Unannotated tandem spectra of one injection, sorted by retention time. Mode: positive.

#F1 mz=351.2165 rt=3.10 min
81.070 87
84.081 40
86.097 44
91.054 47
93.070 67
95.086 80
105.070 44
107.086 88
109.065 49
109.102 60
119.086 45
121.102 80
123.081 44
123.117 54
133.102 51
135.081 41
137.097 41
145.102 56
149.096 45
159.065 44
164.071 100
166.087 44
196.098 77
226.054 59
227.107 95
315.196 41
333.206 39
351.213 40

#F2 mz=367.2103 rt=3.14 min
69.070 4
81.070 6
84.081 5
86.097 9
91.054 4
93.070 6
95.086 7
105.070 5
107.086 7
109.065 5
109.102 4
119.086 6
120.081 5
121.102 5
123.081 4
131.086 5
133.102 5
134.097 7
135.081 4
137.097 5
145.102 4
149.096 4
269.191 5
287.200 5
315.196 5
333.206 5
349.199 7
367.209 100

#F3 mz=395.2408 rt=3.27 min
67.055 5
70.065 5
72.081 6
74.072 6
79.054 5
81.070 12
84.081 7
86.097 10
91.054 11
93.070 9
95.049 6
95.086 10
105.070 6
107.049 8
107.086 10
109.065 6
109.102 7
117.070 6
119.086 6
121.101 6
149.075 5
190.087 12
263.082 14
267.116 13
309.088 10
377.230 13
379.168 7
395.240 100

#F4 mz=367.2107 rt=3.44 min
67.055 8
79.054 10
81.070 15
86.097 10
93.070 12
95.086 16
105.070 11
107.086 12
109.065 11
109.101 9
119.086 12
121.101 9
133.102 11
261.185 9
267.175 22
268.178 11
285.185 10
297.221 13
313.179 9
315.232 16
331.191 14
332.194 9
332.222 15
333.243 13
337.117 10
349.201 10
350.233 14
367.209 100

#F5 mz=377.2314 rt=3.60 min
55.055 36
67.055 37
69.070 37
72.081 43
79.054 51
81.070 81
83.086 34
91.054 39
93.070 77
95.049 38
95.086 66
105.070 50
107.086 67
109.065 72
109.101 40
119.086 51
121.102 46
129.070 37
131.086 61
133.102 33
135.117 37
143.086 35
151.112 34
159.117 32
359.220 40
359.270 32
361.235 68
377.230 100

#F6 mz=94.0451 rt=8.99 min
62.024 4
67.055 6
68.050 3
71.029 100
72.028 17
72.032 2
80.035 26
81.033 4

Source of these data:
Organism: Mus musculus
Acquired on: Q-Exactive
Material: feces
Data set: assorted dataset
MassIVE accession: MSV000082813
